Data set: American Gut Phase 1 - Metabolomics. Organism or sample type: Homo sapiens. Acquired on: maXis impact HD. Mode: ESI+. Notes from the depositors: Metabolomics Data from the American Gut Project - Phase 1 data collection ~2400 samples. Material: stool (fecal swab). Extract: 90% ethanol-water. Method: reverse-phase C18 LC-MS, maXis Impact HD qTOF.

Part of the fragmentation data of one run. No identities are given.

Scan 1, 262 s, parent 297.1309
peak_list <- data.frame(x = c(297.1329, 237.1074, 295.1407, 140.1417, 96.0804, 98.0956, 223.1375, 235.1324, 265.0691, 95.0833),
  intensity = c(100, 11, 11, 8, 7, 7, 7, 7, 7, 7))

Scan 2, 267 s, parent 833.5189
peak_list <- data.frame(x = c(429.2605, 427.2456, 430.2639, 407.2781, 353.2468, 428.2492, 424.3053, 389.2690, 833.5193, 408.2820),
  intensity = c(100, 71, 25, 23, 20, 19, 16, 12, 12, 8))

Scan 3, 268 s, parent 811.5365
peak_list <- data.frame(x = c(407.2790, 353.2473, 389.2683, 405.2631, 408.2834, 371.2582, 369.2424, 387.2519, 243.1383, 354.2498),
  intensity = c(100, 63, 40, 37, 26, 26, 22, 18, 16, 15))

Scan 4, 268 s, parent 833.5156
peak_list <- data.frame(x = c(429.2610, 427.2455, 407.2783, 430.2646, 428.2493, 353.2469, 389.2690, 424.3044, 833.5212, 371.2579),
  intensity = c(100, 67, 25, 24, 17, 15, 12, 12, 11, 9))

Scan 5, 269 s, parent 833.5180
peak_list <- data.frame(x = c(429.2604, 427.2452, 430.2646, 407.2775, 428.2477, 353.2465, 833.5182, 389.2681, 424.3053, 371.2578),
  intensity = c(100, 65, 22, 21, 16, 11, 11, 10, 9, 5))

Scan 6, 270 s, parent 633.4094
peak_list <- data.frame(x = c(633.4119, 389.2946, 388.2838, 543.3887, 429.2697, 353.2465, 89.0595, 490.3186, 144.0819, 412.2765),
  intensity = c(100, 37, 36, 30, 24, 19, 17, 14, 13, 11))

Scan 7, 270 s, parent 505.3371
peak_list <- data.frame(x = c(505.3354, 353.2470, 134.0828, 503.3705, 116.0728, 389.2630, 417.7567, 503.7839, 137.0587, 503.1335),
  intensity = c(100, 10, 7, 6, 5, 5, 5, 5, 5, 5))

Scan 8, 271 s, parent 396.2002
peak_list <- data.frame(x = c(289.1554, 396.1995, 290.1544, 229.1333, 107.0488, 394.1860, 201.1624, 214.1110, 185.1095, 277.1452),
  intensity = c(100, 30, 27, 23, 21, 11, 10, 10, 10, 9))

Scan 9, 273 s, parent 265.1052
peak_list <- data.frame(x = c(265.1055, 218.1343, 245.1505, 233.1152, 253.0868, 263.1568, 249.2143, 134.9678, 149.0578, 220.1221),
  intensity = c(100, 14, 13, 12, 11, 11, 11, 10, 10, 10))

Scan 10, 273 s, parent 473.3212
peak_list <- data.frame(x = c(473.3229, 471.3095, 470.2818, 205.1560, 211.0883, 340.2413, 337.1951, 182.1109, 183.1165, 215.1709),
  intensity = c(100, 59, 12, 8, 8, 8, 7, 7, 7, 7))

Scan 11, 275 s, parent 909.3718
peak_list <- data.frame(x = c(909.3737, 905.4167, 385.0969, 309.2537, 446.2895, 467.2925, 473.1397, 145.1038, 178.1177, 609.3510),
  intensity = c(100, 16, 15, 14, 14, 13, 13, 12, 11, 11))

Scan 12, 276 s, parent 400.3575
peak_list <- data.frame(x = c(400.3582, 398.3360, 356.9932, 377.0014, 321.1291, 265.1820, 383.3018, 165.0749, 173.1299, 255.2115),
  intensity = c(100, 25, 11, 7, 6, 5, 5, 5, 5, 4))

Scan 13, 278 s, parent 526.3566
peak_list <- data.frame(x = c(526.3590, 524.3336, 508.3441, 523.3594, 465.2104, 455.3090, 145.1002, 523.2901, 395.2959, 182.1194),
  intensity = c(100, 21, 21, 17, 17, 14, 14, 13, 13, 12))

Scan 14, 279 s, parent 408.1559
peak_list <- data.frame(x = c(408.1582, 263.0814, 353.2487, 373.2642, 264.0782, 227.1385, 309.0921, 159.1196, 354.2569, 362.1448),
  intensity = c(100, 70, 21, 17, 16, 15, 14, 13, 13, 12))

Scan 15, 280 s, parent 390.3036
peak_list <- data.frame(x = c(371.2577, 353.2462, 390.2984, 355.2606, 373.2709, 372.2615, 145.0991, 237.1670, 335.2445, 185.1301),
  intensity = c(100, 47, 31, 26, 25, 16, 13, 12, 11, 10))

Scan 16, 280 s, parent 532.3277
peak_list <- data.frame(x = c(532.3257, 388.2873, 514.3231, 389.2875, 133.0997, 332.2289, 496.3136, 402.3688, 187.1465, 530.3082),
  intensity = c(100, 18, 14, 11, 10, 9, 9, 9, 8, 8))

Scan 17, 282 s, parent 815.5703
peak_list <- data.frame(x = c(355.2631, 373.2720, 371.2562, 356.2661, 374.2784, 815.5638, 372.2595, 353.2443, 799.5740, 245.1569),
  intensity = c(100, 57, 44, 33, 13, 11, 10, 9, 9, 9))

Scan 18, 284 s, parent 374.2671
peak_list <- data.frame(x = c(355.2627, 356.2670, 245.1539, 239.1790, 337.2516, 254.2026, 159.1161, 145.1011, 213.1643, 372.2597),
  intensity = c(100, 28, 9, 7, 6, 5, 4, 4, 4, 3))

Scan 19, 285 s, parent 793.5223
peak_list <- data.frame(x = c(385.2382, 386.2404, 407.2190, 355.2686, 213.1254, 387.2539, 408.2259, 384.2236, 381.1711, 722.5029),
  intensity = c(100, 25, 14, 11, 10, 7, 7, 6, 6, 6))

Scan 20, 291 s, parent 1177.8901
peak_list <- data.frame(x = c(357.2790, 358.2820, 375.2892, 785.5945, 339.2674, 767.5844, 749.5696, 786.6012, 376.2899, 768.5853),
  intensity = c(100, 25, 14, 9, 6, 6, 6, 5, 4, 3))

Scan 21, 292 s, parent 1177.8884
peak_list <- data.frame(x = c(357.2784, 358.2809, 375.2903, 767.5855, 749.5732, 785.5891, 768.5886, 786.5944, 195.1376, 339.2685),
  intensity = c(100, 27, 15, 9, 9, 7, 5, 5, 4, 4))

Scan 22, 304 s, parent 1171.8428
peak_list <- data.frame(x = c(391.2845, 373.2732, 355.2629, 781.5619, 782.5665, 392.2876, 374.2766, 337.2528, 356.2660, 783.5695),
  intensity = c(100, 90, 83, 69, 36, 27, 24, 24, 20, 11))

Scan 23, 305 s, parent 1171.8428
peak_list <- data.frame(x = c(391.2846, 373.2738, 781.5621, 355.2634, 782.5641, 392.2874, 337.2517, 356.2671, 374.2766, 783.5676),
  intensity = c(100, 82, 76, 70, 42, 22, 21, 20, 18, 11))

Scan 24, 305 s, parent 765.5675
peak_list <- data.frame(x = c(391.2845, 357.2770, 355.2639, 373.2729, 337.2543, 358.2832, 392.2858, 374.2766, 375.2906, 356.2657),
  intensity = c(100, 97, 87, 56, 35, 26, 24, 23, 16, 14))

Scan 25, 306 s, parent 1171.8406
peak_list <- data.frame(x = c(391.2842, 373.2740, 355.2634, 781.5604, 782.5649, 392.2875, 337.2522, 374.2769, 356.2679, 309.2567),
  intensity = c(100, 73, 67, 57, 30, 22, 21, 20, 20, 8))

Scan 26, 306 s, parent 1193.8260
peak_list <- data.frame(x = c(413.2665, 414.2703, 803.5440, 804.5496, 415.2769, 391.2840, 411.2502, 805.5507, 431.2762, 373.2731),
  intensity = c(100, 28, 14, 9, 6, 4, 4, 3, 3, 3))

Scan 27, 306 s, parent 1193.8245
peak_list <- data.frame(x = c(413.2660, 803.5443, 414.2693, 804.5473, 805.5529, 415.2712, 605.3984, 431.2756, 605.8979),
  intensity = c(100, 31, 26, 17, 5, 4, 3, 3, 3))

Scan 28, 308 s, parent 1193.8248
peak_list <- data.frame(x = c(413.2665, 803.5439, 414.2698, 804.5480, 805.5513, 415.2718, 431.2767, 605.3960, 605.9002),
  intensity = c(100, 36, 25, 19, 5, 4, 3, 3, 3))

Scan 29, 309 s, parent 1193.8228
peak_list <- data.frame(x = c(413.2664, 803.5451, 414.2700, 804.5483, 805.5521, 415.2730, 431.2777, 605.3984, 605.8994),
  intensity = c(100, 37, 26, 19, 4, 4, 3, 3, 2))

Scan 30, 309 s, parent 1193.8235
peak_list <- data.frame(x = c(413.2661, 803.5440, 804.5474, 414.2696, 805.5508, 415.2735, 431.2766, 605.3969, 605.9005),
  intensity = c(100, 54, 27, 27, 7, 4, 3, 3, 2))

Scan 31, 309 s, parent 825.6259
peak_list <- data.frame(x = c(391.2842, 373.2730, 355.2639, 309.2572, 392.2885, 374.2776, 310.2612, 337.2520, 356.2672, 605.3998),
  intensity = c(100, 50, 41, 34, 31, 12, 11, 11, 10, 8))

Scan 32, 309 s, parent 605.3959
peak_list <- data.frame(x = c(605.3966, 447.2415, 410.2601, 401.2512, 401.7560, 355.2637, 309.2585, 392.7522, 392.2477, 429.2329),
  intensity = c(100, 40, 33, 24, 23, 21, 18, 13, 13, 11))

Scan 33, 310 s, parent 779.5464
peak_list <- data.frame(x = c(391.2841, 373.2734, 355.2632, 309.2576, 392.2872, 374.2767, 337.2522, 356.2666, 389.2683, 310.2607),
  intensity = c(100, 41, 32, 26, 24, 10, 8, 8, 7, 6))

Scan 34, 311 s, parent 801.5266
peak_list <- data.frame(x = c(411.2503, 412.2537, 413.2650, 414.2685, 799.5123, 801.5260, 391.2838, 373.2725),
  intensity = c(100, 28, 26, 6, 5, 4, 4, 2))

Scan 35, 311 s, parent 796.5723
peak_list <- data.frame(x = c(411.2507, 406.2946, 371.2581, 389.2686, 412.2537, 325.2522, 413.2643, 391.2833, 407.2992, 372.2606),
  intensity = c(100, 31, 30, 21, 19, 11, 11, 9, 9, 8))

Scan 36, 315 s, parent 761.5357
peak_list <- data.frame(x = c(389.2688, 373.2729, 371.2562, 355.2614, 390.2709, 353.2492, 356.2652, 374.2776, 372.2633, 325.2542),
  intensity = c(100, 70, 58, 41, 28, 17, 12, 12, 12, 12))

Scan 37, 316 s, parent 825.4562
peak_list <- data.frame(x = c(437.1939, 438.1960, 389.2655, 371.2601, 439.1994, 433.3398, 119.0851, 325.2443, 445.2263, 372.2616),
  intensity = c(100, 45, 12, 12, 10, 7, 6, 6, 5, 5))

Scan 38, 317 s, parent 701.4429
peak_list <- data.frame(x = c(389.2684, 371.2597, 353.2457, 390.2704, 325.2585, 355.2734, 698.3000, 391.2800, 310.2402, 372.2628),
  intensity = c(100, 49, 41, 31, 14, 14, 13, 13, 12, 12))

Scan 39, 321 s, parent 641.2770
peak_list <- data.frame(x = c(641.2795, 639.2976, 581.2562, 579.2736, 199.1498, 345.2124, 582.2808, 580.3007, 519.2415, 399.2130),
  intensity = c(100, 59, 40, 22, 15, 15, 12, 10, 9, 8))

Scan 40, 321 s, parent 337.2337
peak_list <- data.frame(x = c(337.2343, 335.2197, 151.1126, 250.1033, 284.1557, 175.1509, 228.0164, 129.9507, 252.0798, 201.1264),
  intensity = c(100, 11, 6, 5, 5, 5, 5, 5, 5, 4))

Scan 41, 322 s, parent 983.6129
peak_list <- data.frame(x = c(691.4333, 566.3464, 692.4328, 506.3267, 567.3481, 507.3274, 631.4108, 983.6071, 595.3492, 693.4496),
  intensity = c(100, 94, 47, 33, 27, 14, 14, 10, 8, 8))

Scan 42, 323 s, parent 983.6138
peak_list <- data.frame(x = c(566.3471, 691.4321, 692.4359, 506.3290, 567.3532, 693.4410, 507.3301, 568.3596, 548.3321, 673.4243),
  intensity = c(100, 99, 47, 44, 26, 16, 15, 9, 7, 7))

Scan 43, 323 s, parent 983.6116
peak_list <- data.frame(x = c(566.3478, 691.4328, 567.3510, 692.4352, 506.3263, 693.4383, 507.3273, 631.4124, 548.3287, 180.1003),
  intensity = c(100, 80, 45, 43, 32, 13, 11, 9, 9, 8))

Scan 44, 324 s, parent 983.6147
peak_list <- data.frame(x = c(691.4316, 566.3469, 692.4368, 567.3490, 506.3266, 548.3411, 357.1483, 693.4376, 595.3436, 673.4257),
  intensity = c(100, 66, 37, 22, 21, 8, 8, 8, 7, 6))

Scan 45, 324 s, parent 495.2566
peak_list <- data.frame(x = c(495.2513, 184.0717, 435.2355, 377.1930, 375.2160, 175.1462, 437.2180, 235.1718, 433.2162, 295.1920),
  intensity = c(100, 20, 20, 19, 18, 17, 15, 15, 14, 13))

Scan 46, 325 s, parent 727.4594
peak_list <- data.frame(x = c(415.2814, 416.2833, 433.2950, 335.2231, 357.2789, 414.2670, 724.3256, 358.2813, 417.2916, 725.3428),
  intensity = c(100, 18, 14, 12, 9, 5, 5, 4, 4, 4))

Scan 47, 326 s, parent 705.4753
peak_list <- data.frame(x = c(357.2780, 358.2831, 355.2623, 373.2739, 337.2520, 375.2871, 374.2747, 356.2649, 339.2677, 321.2610),
  intensity = c(100, 35, 27, 25, 10, 8, 8, 7, 5, 4))

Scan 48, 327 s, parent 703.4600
peak_list <- data.frame(x = c(373.2724, 355.2624, 357.2784, 356.2670, 374.2763, 337.2539, 358.2805, 338.2539, 339.2673, 147.1169),
  intensity = c(100, 96, 93, 32, 31, 29, 22, 11, 7, 6))

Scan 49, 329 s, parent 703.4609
peak_list <- data.frame(x = c(355.2641, 373.2732, 357.2779, 374.2761, 337.2527, 356.2653, 358.2833, 338.2566, 319.2417, 213.1629),
  intensity = c(100, 88, 68, 31, 28, 24, 12, 10, 7, 7))

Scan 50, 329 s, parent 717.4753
peak_list <- data.frame(x = c(357.2774, 355.2630, 373.2732, 337.2523, 356.2670, 374.2747, 358.2819, 408.3104, 338.2550, 159.1137),
  intensity = c(100, 97, 78, 33, 31, 28, 19, 11, 10, 9))

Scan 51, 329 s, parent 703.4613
peak_list <- data.frame(x = c(373.2742, 355.2618, 357.2761, 337.2522, 356.2657, 374.2754, 358.2824, 375.2880, 338.2603, 241.1575),
  intensity = c(100, 91, 67, 30, 26, 25, 15, 7, 7, 4))

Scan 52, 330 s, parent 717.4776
peak_list <- data.frame(x = c(373.2709, 355.2643, 357.2797, 337.2543, 374.2757, 356.2699, 358.2827, 338.2551, 319.2410, 225.1639),
  intensity = c(100, 92, 44, 38, 24, 17, 12, 11, 9, 9))

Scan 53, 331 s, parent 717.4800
peak_list <- data.frame(x = c(355.2628, 373.2731, 337.2544, 357.2823, 356.2678, 374.2748, 714.3517, 283.2047, 375.2904, 169.1013),
  intensity = c(100, 80, 41, 27, 24, 17, 8, 8, 8, 6))

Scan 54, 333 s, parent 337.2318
peak_list <- data.frame(x = c(337.2328, 283.1164, 335.1585, 95.0836, 125.0195, 165.0912, 143.0753, 195.1744, 218.2202, 89.0563),
  intensity = c(100, 11, 10, 7, 7, 7, 6, 6, 6, 5))

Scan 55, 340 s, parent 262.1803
peak_list <- data.frame(x = c(262.1817, 244.1700, 229.1447, 155.1130, 229.1167, 245.1732, 131.0684, 161.0956, 201.1152, 245.1403),
  intensity = c(100, 62, 49, 9, 9, 9, 7, 6, 6, 6))

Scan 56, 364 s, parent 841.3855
peak_list <- data.frame(x = c(841.3869, 839.4116, 781.3666, 721.3374, 782.3646, 280.2104, 779.3733, 209.1293, 601.3019, 279.2136),
  intensity = c(100, 27, 26, 11, 11, 9, 8, 8, 8, 7))

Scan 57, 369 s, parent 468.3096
peak_list <- data.frame(x = c(468.3105, 327.2906, 450.2948, 407.2383, 328.2930, 353.1622, 216.0667, 155.1008, 347.2179, 451.3074),
  intensity = c(100, 54, 41, 37, 37, 31, 28, 21, 21, 18))

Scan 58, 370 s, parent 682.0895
peak_list <- data.frame(x = c(89.0587, 682.0864, 680.1028, 680.4462, 133.0830, 247.2047, 85.1017, 166.0893, 144.0785, 177.1129),
  intensity = c(100, 91, 89, 81, 68, 67, 63, 51, 49, 47))

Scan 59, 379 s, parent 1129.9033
peak_list <- data.frame(x = c(359.2940, 753.6024, 360.2993, 754.6058, 341.2842, 735.5940, 195.1366, 323.2723, 361.2995, 736.5959),
  intensity = c(100, 36, 26, 16, 9, 8, 6, 5, 4, 4))

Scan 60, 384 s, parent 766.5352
peak_list <- data.frame(x = c(766.5335, 397.2710, 89.0582, 133.0863, 247.2047, 291.2324, 763.5205, 177.1111, 763.4694, 763.4203),
  intensity = c(100, 53, 22, 19, 17, 17, 15, 15, 13, 9))

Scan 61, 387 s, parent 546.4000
peak_list <- data.frame(x = c(546.4022, 529.3765, 133.0834, 247.2048, 403.2303, 89.0585, 291.2325, 231.2087, 121.0644, 530.3823),
  intensity = c(100, 74, 49, 39, 36, 34, 30, 28, 21, 20))

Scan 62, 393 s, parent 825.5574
peak_list <- data.frame(x = c(825.5564, 823.4114, 821.5952, 522.3224, 822.5922, 523.3048, 821.5197, 478.3265, 203.1825, 703.3771),
  intensity = c(100, 12, 5, 4, 4, 2, 2, 1, 1, 1))

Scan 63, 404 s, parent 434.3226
peak_list <- data.frame(x = c(434.3259, 432.3363, 371.1741, 321.2374, 263.1598, 431.2846, 139.1152, 319.2967, 98.9830, 284.2604),
  intensity = c(100, 12, 9, 8, 8, 7, 7, 7, 7, 6))

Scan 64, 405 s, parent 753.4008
peak_list <- data.frame(x = c(753.4050, 751.4242, 693.3799, 751.5192, 694.3857, 513.3220, 633.3711, 321.2395, 573.3439, 455.3091),
  intensity = c(100, 35, 24, 22, 14, 13, 12, 11, 7, 7))

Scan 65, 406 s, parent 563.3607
peak_list <- data.frame(x = c(563.3621, 561.3929, 177.1120, 552.8653, 560.8713, 560.4132, 133.0829, 188.1006, 85.0995, 89.0592),
  intensity = c(100, 38, 22, 20, 19, 13, 12, 10, 9, 8))

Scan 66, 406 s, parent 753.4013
peak_list <- data.frame(x = c(753.4034, 751.4183, 751.5199, 693.3827, 633.3581, 750.4948, 513.3231, 157.1203, 694.3923, 573.3461),
  intensity = c(100, 32, 27, 26, 18, 13, 10, 8, 8, 7))

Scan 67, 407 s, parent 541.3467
peak_list <- data.frame(x = c(541.3481, 530.8553, 89.0596, 133.0849, 538.8688, 530.3554, 177.1122, 232.1281, 276.1522, 265.1648),
  intensity = c(100, 22, 20, 19, 13, 11, 10, 10, 8, 7))

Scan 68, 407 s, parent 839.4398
peak_list <- data.frame(x = c(839.4420, 837.4664, 779.4198, 599.3516, 659.3847, 660.3773, 600.3536, 717.4169, 87.0439, 836.4470),
  intensity = c(100, 26, 19, 13, 11, 11, 9, 8, 7, 7))

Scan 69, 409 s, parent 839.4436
peak_list <- data.frame(x = c(839.4424, 837.4677, 779.4162, 719.4034, 539.3276, 133.0877, 777.4436, 599.3693, 720.4050, 479.3130),
  intensity = c(100, 23, 14, 10, 9, 8, 8, 6, 6, 6))

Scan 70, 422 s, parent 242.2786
peak_list <- data.frame(x = c(85.0984, 75.0564, 215.1765, 109.0908, 223.2013),
  intensity = c(100, 50, 48, 33, 33))

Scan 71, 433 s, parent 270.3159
peak_list <- data.frame(x = c(219.2774, 214.8295, 178.0641, 223.1705),
  intensity = c(100, 82, 73, 73))

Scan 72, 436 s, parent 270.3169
peak_list <- data.frame(x = c(270.3138, 154.0077, 97.0982, 191.1038, 199.1696, 113.1291),
  intensity = c(100, 5, 5, 3, 3, 3))

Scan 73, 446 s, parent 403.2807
peak_list <- data.frame(x = c(403.2818, 155.0116, 225.0374, 340.8630, 377.1428, 99.0438, 215.1812, 187.1478, 337.1691, 363.1623),
  intensity = c(100, 11, 9, 9, 8, 7, 7, 6, 6, 6))

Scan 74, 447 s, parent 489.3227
peak_list <- data.frame(x = c(489.3221, 89.0589, 133.0861, 373.2163, 487.3668, 486.3638, 254.9074, 283.2683, 487.3396, 188.1057),
  intensity = c(100, 12, 12, 11, 8, 7, 7, 7, 7, 7))

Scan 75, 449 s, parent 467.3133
peak_list <- data.frame(x = c(467.3079, 133.0867, 117.0949, 89.0587, 351.7049, 155.0975, 465.3400, 177.1115, 166.0892, 464.2724),
  intensity = c(100, 39, 17, 15, 15, 15, 14, 13, 12, 12))

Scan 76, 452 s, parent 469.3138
peak_list <- data.frame(x = c(469.3142, 467.3202, 205.1013, 351.1982, 177.1772, 232.1283, 133.0864, 208.0336, 432.0820, 211.2485),
  intensity = c(100, 7, 5, 3, 3, 3, 3, 2, 2, 2))

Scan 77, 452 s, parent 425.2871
peak_list <- data.frame(x = c(425.2888, 165.0893, 146.0961, 407.3714, 89.0473, 205.1287, 281.7080, 155.0898, 163.0961, 180.9165),
  intensity = c(100, 18, 11, 8, 8, 7, 7, 7, 7, 6))

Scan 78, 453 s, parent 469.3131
peak_list <- data.frame(x = c(469.3139, 349.3175, 188.0738, 205.0911, 466.5292, 231.0879, 80.0497, 315.3846, 423.3324, 466.0973),
  intensity = c(100, 2, 2, 1, 1, 1, 1, 1, 1, 1))

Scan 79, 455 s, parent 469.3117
peak_list <- data.frame(x = c(469.3151, 467.3844, 187.1447, 466.5246, 133.0891, 130.0623, 177.1666, 467.5187, 377.1180, 166.0956),
  intensity = c(100, 4, 3, 3, 2, 2, 2, 2, 2, 2))

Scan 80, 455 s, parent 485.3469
peak_list <- data.frame(x = c(485.3434, 143.1102, 99.0099, 427.3431, 203.1377, 217.1859, 327.2042, 447.2356, 313.1252, 287.1050),
  intensity = c(100, 4, 4, 4, 3, 3, 3, 3, 3, 3))

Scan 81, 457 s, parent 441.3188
peak_list <- data.frame(x = c(441.3194, 438.5038, 439.2755, 203.1792, 336.3250, 385.2121, 221.2323, 381.3025, 422.3778, 321.2802),
  intensity = c(100, 6, 6, 4, 4, 4, 4, 4, 4, 4))

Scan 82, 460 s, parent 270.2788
peak_list <- data.frame(x = c(270.2798, 85.1005, 212.0430, 135.1104, 148.0818, 169.1907, 226.1070),
  intensity = c(100, 1, 1, 1, 1, 1, 1))

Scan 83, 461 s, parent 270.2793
peak_list <- data.frame(x = c(270.2801, 85.1004, 97.1200, 127.0356, 212.8180, 237.1473, 212.1317, 88.0749, 95.0835, 249.2173),
  intensity = c(100, 3, 2, 2, 2, 2, 2, 1, 1, 1))

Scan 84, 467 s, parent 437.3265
peak_list <- data.frame(x = c(98.9831, 437.3212, 116.9953, 100.9887, 435.2936, 163.1126, 420.3787, 281.1890, 211.9917, 378.2700),
  intensity = c(100, 55, 10, 8, 5, 5, 3, 3, 3, 3))

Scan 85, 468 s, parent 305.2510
peak_list <- data.frame(x = c(199.1702, 80.0480, 303.2329, 229.1875),
  intensity = c(100, 91, 84, 59))

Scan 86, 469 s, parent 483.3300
peak_list <- data.frame(x = c(481.3484, 483.3260, 86.0251, 352.1615, 157.1069, 353.2132, 201.1626, 387.2657, 89.0578, 263.2321),
  intensity = c(100, 34, 7, 6, 6, 6, 5, 5, 5, 5))

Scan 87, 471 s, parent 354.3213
peak_list <- data.frame(x = c(331.3041, 354.3210, 332.2982, 77.0049, 349.3135, 313.2957, 111.0742, 335.2341, 117.0708, 95.0859),
  intensity = c(100, 54, 34, 19, 15, 13, 12, 11, 11, 10))

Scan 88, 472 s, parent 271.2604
peak_list <- data.frame(x = c(181.1583, 255.0697, 228.2561),
  intensity = c(100, 87, 80))

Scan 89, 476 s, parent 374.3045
peak_list <- data.frame(x = c(374.3063, 152.0680, 318.3076, 372.3117, 134.0978, 343.8789, 155.0751, 357.0617, 178.0850, 192.1124),
  intensity = c(100, 32, 12, 12, 11, 11, 10, 10, 9, 9))

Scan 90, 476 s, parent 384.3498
peak_list <- data.frame(x = c(118.0854, 338.3402, 109.1021, 382.4471, 119.0864, 155.1057, 230.1611, 338.2505, 337.3226, 239.1812),
  intensity = c(100, 30, 27, 18, 12, 11, 11, 10, 10, 9))

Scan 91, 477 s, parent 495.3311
peak_list <- data.frame(x = c(495.3246, 311.2918, 133.0863, 312.2928, 177.1094, 89.0580, 313.2929, 435.3596, 132.9097, 103.0723),
  intensity = c(100, 69, 23, 19, 15, 14, 10, 7, 6, 5))

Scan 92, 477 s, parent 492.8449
peak_list <- data.frame(x = c(311.2936, 297.2780, 298.2825, 133.0894, 85.1045, 98.9824, 113.1331, 312.2981, 221.1321, 333.1859),
  intensity = c(100, 17, 8, 8, 7, 7, 7, 7, 6, 5))

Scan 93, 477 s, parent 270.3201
peak_list <- data.frame(x = c(221.9206, 229.8805, 183.0020, 262.8789),
  intensity = c(100, 64, 61, 53))

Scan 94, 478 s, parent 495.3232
peak_list <- data.frame(x = c(495.3228, 311.2949, 312.2955, 89.0586, 133.0826, 177.1113, 267.1796, 493.3563, 99.0768, 442.3310),
  intensity = c(100, 74, 23, 18, 14, 12, 8, 7, 7, 6))

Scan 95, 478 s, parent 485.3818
peak_list <- data.frame(x = c(485.3785, 311.2918, 312.2981, 111.1183, 133.0849, 315.1717, 185.1348, 311.2463, 166.0851, 333.1849),
  intensity = c(100, 35, 17, 9, 7, 7, 7, 6, 6, 6))

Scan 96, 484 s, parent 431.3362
peak_list <- data.frame(x = c(311.2947, 312.2997, 166.0845, 120.0789, 310.7846, 281.1077, 173.1121, 197.0112, 192.9600, 429.2815),
  intensity = c(100, 27, 18, 10, 5, 5, 4, 4, 4, 4))

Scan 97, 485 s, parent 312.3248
peak_list <- data.frame(x = c(312.3271, 88.0757, 242.2900, 270.2769, 149.1307, 130.1247, 248.1925, 310.3087, 93.0698, 204.0204),
  intensity = c(100, 6, 3, 3, 3, 2, 2, 2, 2, 2))

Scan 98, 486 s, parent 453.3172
peak_list <- data.frame(x = c(453.3208, 96.9763, 207.1767, 219.9870, 446.2341, 153.0558, 133.1022, 223.1030, 369.7393, 149.1196),
  intensity = c(100, 10, 9, 8, 8, 8, 7, 7, 7, 6))

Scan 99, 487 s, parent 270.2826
peak_list <- data.frame(x = c(270.2816, 268.2640, 84.0816, 83.0855, 85.1033, 217.1998),
  intensity = c(100, 23, 16, 15, 13, 12))

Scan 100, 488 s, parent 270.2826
peak_list <- data.frame(x = c(183.0988, 113.9990, 85.0590),
  intensity = c(100, 75, 62))

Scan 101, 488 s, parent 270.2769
peak_list <- data.frame(x = c(270.2783, 254.2488, 83.0847, 166.0602, 191.1608),
  intensity = c(100, 8, 5, 5, 4))

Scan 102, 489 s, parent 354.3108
peak_list <- data.frame(x = c(331.3036, 332.3027, 76.0243, 117.0774, 310.3100, 313.2951, 99.0644, 295.2822, 349.3122, 253.2514),
  intensity = c(100, 27, 17, 16, 16, 14, 13, 13, 12, 11))

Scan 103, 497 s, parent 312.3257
peak_list <- data.frame(x = c(312.3274, 81.0639, 113.1349, 125.0940, 247.2303, 270.3343, 131.0881, 210.9885, 271.2814, 270.2779),
  intensity = c(100, 4, 4, 4, 4, 4, 3, 3, 3, 3))

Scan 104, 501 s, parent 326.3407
peak_list <- data.frame(x = c(326.3424, 324.3302, 151.0758, 213.1224, 277.0412, 127.0404, 85.0994, 98.9836, 144.1397, 88.0768),
  intensity = c(100, 10, 9, 9, 9, 8, 7, 7, 7, 7))

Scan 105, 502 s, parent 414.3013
peak_list <- data.frame(x = c(414.2980, 211.1465, 167.0834, 151.1066, 177.1591, 217.1951, 375.2747, 309.2595, 297.2041, 107.0829),
  intensity = c(100, 45, 36, 31, 30, 28, 27, 24, 23, 23))

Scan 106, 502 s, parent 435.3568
peak_list <- data.frame(x = c(98.9833, 433.2985, 116.9925, 229.0008, 198.9848, 179.0008, 433.1566, 433.8299, 197.0123, 268.1844),
  intensity = c(100, 13, 10, 6, 5, 4, 3, 3, 3, 2))

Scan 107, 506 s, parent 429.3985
peak_list <- data.frame(x = c(109.1005, 427.3631, 427.3011, 110.1046, 127.1049, 427.2499, 412.3665, 393.3710, 81.0686, 267.2735),
  intensity = c(100, 31, 14, 11, 7, 7, 6, 6, 6, 5))

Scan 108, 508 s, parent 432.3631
peak_list <- data.frame(x = c(98.9835, 109.1019, 430.3755, 432.3650, 116.9917, 417.3691, 151.0757, 191.1062, 212.9974, 161.1241),
  intensity = c(100, 15, 12, 10, 9, 7, 7, 6, 6, 5))

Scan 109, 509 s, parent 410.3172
peak_list <- data.frame(x = c(410.3124, 151.0760, 109.0995, 191.1019, 98.9819, 135.1148, 164.0853, 203.1060, 127.1123, 191.1804),
  intensity = c(100, 72, 41, 19, 18, 17, 15, 14, 13, 12))

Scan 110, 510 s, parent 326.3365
peak_list <- data.frame(x = c(284.2909, 326.3405, 285.2924, 95.0831, 98.0951, 293.2864, 282.3190, 324.3385, 183.1109, 186.2192),
  intensity = c(100, 93, 12, 7, 7, 7, 6, 6, 5, 5))

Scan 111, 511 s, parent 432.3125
peak_list <- data.frame(x = c(98.9840, 191.1049, 179.0071, 116.9940, 213.0041, 197.0144, 203.1068, 339.2636, 414.3070, 229.9903),
  intensity = c(100, 10, 7, 7, 7, 6, 6, 6, 6, 5))

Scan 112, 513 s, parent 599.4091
peak_list <- data.frame(x = c(599.4129, 87.0424, 407.3756, 596.5003, 322.2829, 89.0552, 157.1239, 117.0874, 233.1744, 597.4395),
  intensity = c(100, 16, 13, 12, 12, 11, 11, 10, 10, 9))

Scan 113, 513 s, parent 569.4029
peak_list <- data.frame(x = c(569.4046, 115.1098, 87.0424, 117.0914, 173.1528, 185.1336, 272.1968, 175.1333, 81.0286, 369.2652),
  intensity = c(100, 11, 9, 9, 7, 6, 6, 6, 5, 5))

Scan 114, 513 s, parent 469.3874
peak_list <- data.frame(x = c(469.3848, 250.2570, 467.3352, 278.2865, 348.9782, 450.4451, 179.0685, 390.1447, 215.1814, 466.5405),
  intensity = c(100, 16, 11, 6, 6, 6, 6, 6, 5, 5))

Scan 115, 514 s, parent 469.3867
peak_list <- data.frame(x = c(469.3875, 467.3273, 466.5433, 250.2625, 451.4277, 466.4425, 450.4420, 368.3464, 313.8380, 467.5314),
  intensity = c(100, 13, 5, 4, 3, 3, 3, 2, 2, 2))

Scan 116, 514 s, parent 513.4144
peak_list <- data.frame(x = c(513.4135, 511.3651, 118.0923, 142.0249, 201.1611, 496.4646, 256.2645, 191.1218, 508.9518, 370.2368),
  intensity = c(100, 16, 5, 4, 4, 4, 4, 3, 3, 3))

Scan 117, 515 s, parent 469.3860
peak_list <- data.frame(x = c(469.3881, 467.3342, 250.2477, 251.2548, 466.5315, 467.3974, 466.2993, 451.4318, 98.9714, 215.2000),
  intensity = c(100, 8, 7, 5, 5, 3, 3, 3, 3, 2))

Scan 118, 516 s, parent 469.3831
peak_list <- data.frame(x = c(469.3887, 467.3387, 250.2547, 467.2614, 118.0875, 232.9854, 163.1464, 425.1993, 466.3015, 228.1863),
  intensity = c(100, 5, 5, 3, 3, 3, 3, 3, 2, 2))
